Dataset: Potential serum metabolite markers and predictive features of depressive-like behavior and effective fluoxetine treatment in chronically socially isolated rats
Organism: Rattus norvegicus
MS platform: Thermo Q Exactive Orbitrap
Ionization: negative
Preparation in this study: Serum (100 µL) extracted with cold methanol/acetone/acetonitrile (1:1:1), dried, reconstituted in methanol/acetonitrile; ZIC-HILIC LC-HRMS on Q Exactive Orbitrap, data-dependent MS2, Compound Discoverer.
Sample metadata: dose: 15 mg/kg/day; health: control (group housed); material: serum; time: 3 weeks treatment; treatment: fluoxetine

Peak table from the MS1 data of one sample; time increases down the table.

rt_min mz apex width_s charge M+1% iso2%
16.48 185.1186 2.6e4 39 - - -
16.48 211.0787 2.4e4 16 - - -
16.48 194.0828 2.2e4 59 - - -
16.48 287.0972 2.1e4 13 - - -
16.48 635.3206 2.1e4 13 - - -
16.48 410.2113 1.8e4 13 - - -
16.48 267.0717 1.7e4 26 - - -
16.48 146.0258 1.3e4 49 - - -
16.53 173.0991 3.9e5 13 - - -
16.53 173.0952 1.8e5 16 - - -
16.53 132.0808 1.5e5 16 - - -
16.53 531.3356 7.5e4 13 - - -
16.53 131.0773 7.2e4 13 - - -
16.53 557.3038 6.4e4 16 - - -
16.53 165.0899 6.3e4 13 - - -
16.53 383.1926 6.2e4 16 - - -
16.53 447.1408 5.6e4 10 - - -
16.53 285.1177 4.8e4 26 - - -
16.53 303.0622 3.5e4 16 - - -
16.53 287.0847 3.3e4 16 - - -
16.53 415.2036 3.3e4 16 - - -
16.53 178.0518 2.9e4 268 - - -
16.53 166.0447 2.0e4 43 - - -
16.53 100.9345 1.9e4 56 - - -
16.53 242.0895 1.5e4 16 - - -
16.53 230.9971 1.3e4 50 - - -
16.53 127.0047 1.1e4 20 - - -
16.59 202.1203 2.6e5 16 - - -
16.59 342.1892 6.9e4 13 - - -
16.59 89.0342 3.1e4 23 - - -
16.59 317.1468 1.1e4 13 - - -
16.64 189.1252 5.0e5 13 - - -
16.64 236.0655 9.5e4 16 - - -
16.64 280.0913 5.3e4 13 - - -
16.64 253.0555 5.2e4 13 - - -
16.64 151.0523 3.5e4 13 - - -
16.70 335.1574 3.3e4 33 - - -
16.70 145.9428 1.5e4 56 - - -
16.70 304.0526 1.2e4 17 - - -
16.75 101.0254 2.5e5 33 - - -
16.75 174.0028 2.4e5 20 - - -
16.75 132.8691 2.3e5 23 - - -
16.75 118.9054 1.6e5 63 - - -
16.75 155.8752 1.1e5 13 - - -
16.75 157.8730 3.7e4 13 - - -
16.75 239.0401 2.1e4 27 - - -
16.75 352.8536 1.4e4 26 - - -
16.75 631.8054 8.6e3 60 - - -
16.81 219.1354 1.6e5 13 - - -
16.81 259.1409 2.7e4 13 - - -
16.81 226.0654 1.7e4 99 - - -
16.81 166.0155 1.2e4 80 - - -
16.81 229.9373 1.2e4 99 - - -
16.86 225.0998 5.0e5 13 - - -
16.86 129.0570 3.0e5 13 - - -
16.86 116.9299 2.3e5 229 - - -
16.86 274.1772 1.7e5 10 - - -
16.86 277.1402 1.0e5 17 1 13 -
16.86 191.1044 5.2e4 13 - - -
16.86 129.0206 3.8e4 27 - - -
16.86 245.0229 3.5e4 13 - - -
16.86 259.0784 3.2e4 13 - - -
16.86 117.9300 2.9e4 53 - - -
16.86 316.1149 2.1e4 17 - - -
16.86 342.0875 2.0e4 17 - - -
16.86 261.1454 1.7e4 13 - - -
16.86 164.9483 1.5e4 50 - - -
16.86 232.9318 1.5e4 60 - - -
16.86 196.0550 1.4e4 27 - - -
16.86 180.0604 1.3e4 103 - - -
16.86 139.0048 1.3e4 73 - - -
16.86 205.0360 1.3e4 27 - - -
16.86 171.0672 1.1e4 93 - - -
16.86 199.0271 8.6e3 40 - - -
16.92 126.9372 5.3e5 30 - - -
16.92 291.0284 4.4e5 13 1 8 4
16.92 61.9883 4.4e5 33 - - -
16.92 213.0863 3.9e5 13 1 8 -
16.92 135.0312 3.3e5 27 1 4 -
16.92 153.1135 2.9e5 13 - - -
16.92 391.1286 2.5e5 13 1 15 12
16.92 129.9770 1.6e5 20 - - -
16.92 147.0311 1.5e5 20 - - -
16.92 332.0317 1.5e5 17 1 17 -
16.92 117.0571 1.2e5 288 - - -
16.92 133.0155 1.1e5 20 - - -
16.92 149.0465 1.0e5 23 1 7 -
16.92 432.1316 9.9e4 13 - - -
16.92 293.1758 9.9e4 23 1 18 -
16.92 102.9579 9.2e4 53 - - -
16.92 313.1857 8.9e4 13 - - -
16.92 172.9587 8.8e4 20 - - -
16.92 280.9996 7.9e4 17 - - -
16.92 146.0966 6.5e4 13 - - -
16.92 230.0761 5.6e4 17 - - -
16.92 140.9873 5.4e4 109 - - -
16.92 241.0864 5.4e4 13 - - -
16.92 281.0729 5.3e4 13 - - -
16.92 459.1160 5.0e4 17 1 17 -
16.92 218.9638 4.3e4 27 - - -
16.92 244.1667 4.2e4 13 - - -
16.92 282.9968 3.1e4 17 - - -
16.92 203.0575 3.0e4 13 - - -
16.92 325.1618 3.0e4 17 - - -
16.92 275.0561 3.0e4 13 - - -
16.92 381.0996 2.8e4 13 - - -
16.92 217.1198 2.8e4 17 - - -
16.92 148.9922 2.7e4 53 - - -
16.92 112.9903 2.7e4 53 - - -
16.92 286.0261 2.6e4 13 - - -
16.92 349.0604 2.5e4 13 - - -
16.92 289.0332 2.5e4 17 - - -
16.92 247.1301 2.3e4 30 - - -
16.92 527.1032 2.3e4 13 - - -
16.92 144.0313 2.0e4 20 - - -
16.92 381.1729 2.0e4 13 - - -
16.92 176.0572 1.8e4 40 - - -
16.92 221.1551 1.6e4 13 - - -
16.92 299.0425 1.5e4 13 - - -
16.92 187.1096 1.4e4 17 - - -
16.92 172.0989 1.4e4 66 - - -
16.92 157.0516 1.4e4 82 - - -
16.92 236.1056 1.3e4 46 - - -
16.92 134.0486 1.2e4 17 - - -
16.92 272.9679 1.1e4 17 - - -
16.92 158.0469 1.1e4 53 - - -
16.92 181.0727 1.1e4 109 - - -
16.92 132.0760 1.0e4 109 - - -
16.92 308.0189 1.0e4 17 - - -
16.92 338.1975 9.5e3 70 - - -
16.92 186.9305 9.2e3 17 - - -
16.92 173.9583 8.3e3 36 - - -
16.92 289.0488 8.3e3 13 - - -
16.97 101.0255 2.7e5 23 - - -
16.97 154.9485 4.3e4 27 - - -
16.97 359.0160 2.5e4 17 - - -
16.97 257.1120 2.1e4 27 - - -
16.97 270.9708 2.0e4 17 - - -
16.97 580.2789 1.9e4 50 2 41 -
16.97 319.0634 1.7e4 13 - - -
16.97 133.0518 1.6e4 89 - - -
16.97 234.9947 1.5e4 13 - - -
16.97 363.1771 1.3e4 17 - - -
16.97 196.9211 1.3e4 40 - - -
16.97 137.0418 1.1e4 13 - - -
16.97 88.9888 1.1e4 20 - - -
16.97 144.9930 1.0e4 63 - - -
16.97 335.0549 1.0e4 20 - - -
16.97 219.0151 9.3e3 106 - - -
17.03 208.9351 1.4e4 43 - - -
17.03 87.0207 8.2e3 70 - - -
17.03 136.9110 8.2e3 36 - - -
17.14 132.8691 2.6e5 13 - - -
17.14 239.1152 1.9e5 13 1 9 -
17.14 229.9527 2.0e4 53 - - -
17.14 262.9894 2.0e4 57 - - -
17.14 220.0079 1.5e4 53 - - -
17.14 77.0156 1.4e4 13 - - -
17.14 230.1513 1.3e4 20 - - -
17.14 324.0925 1.2e4 13 - - -
17.14 224.8666 1.1e4 17 - - -
17.19 202.1204 8.1e4 13 - - -
17.19 89.0341 4.2e4 17 - - -
17.19 89.0158 4.1e4 50 - - -
17.19 213.9111 2.6e4 86 - - -
17.19 100.0050 2.4e4 816 - - -
17.19 199.0230 8.7e3 50 - - -
17.25 180.9740 6.0e4 498 - - -
17.25 363.0972 5.8e4 13 - - -
17.25 221.0126 5.7e4 102 - - -
17.25 216.0605 3.5e4 13 - - -
17.25 115.0162 2.9e4 544 - - -
17.25 129.0205 2.8e4 16 - - -
17.25 251.0772 2.2e4 76 - - -
17.25 231.0076 1.8e4 13 - - -
17.25 189.0418 1.4e4 26 - - -
17.25 191.0206 1.0e4 40 - - -
17.25 128.0730 9.7e3 40 - - -
17.25 221.0306 8.8e3 53 - - -
17.30 126.9372 4.7e5 13 - - -
17.30 157.0128 2.5e5 199 1 6 -
17.30 233.1508 2.2e5 13 - - -
17.30 277.0126 1.5e5 16 1 8 -
17.30 199.0706 6.8e4 13 - - -
17.30 318.0159 5.9e4 13 - - -
17.30 266.9839 3.4e4 13 - - -
17.30 173.1303 2.4e4 13 - - -
17.30 243.0962 1.8e4 13 - - -
17.30 345.0003 1.6e4 13 - - -
17.30 256.9555 1.3e4 13 - - -
17.30 154.9972 1.0e4 63 - - -
17.36 75.0090 3.9e5 70 - - -
17.36 269.0877 1.1e5 36 1 10 -
17.36 211.9140 3.6e4 186 - - -
17.36 185.0131 3.5e4 36 - - -
17.36 99.9267 1.5e4 185 - - -
17.36 362.8752 1.3e4 136 - - -
17.36 159.0309 8.6e3 56 - - -
17.41 61.9883 4.7e5 23 - - -
17.41 201.0387 1.8e5 93 1 8 -
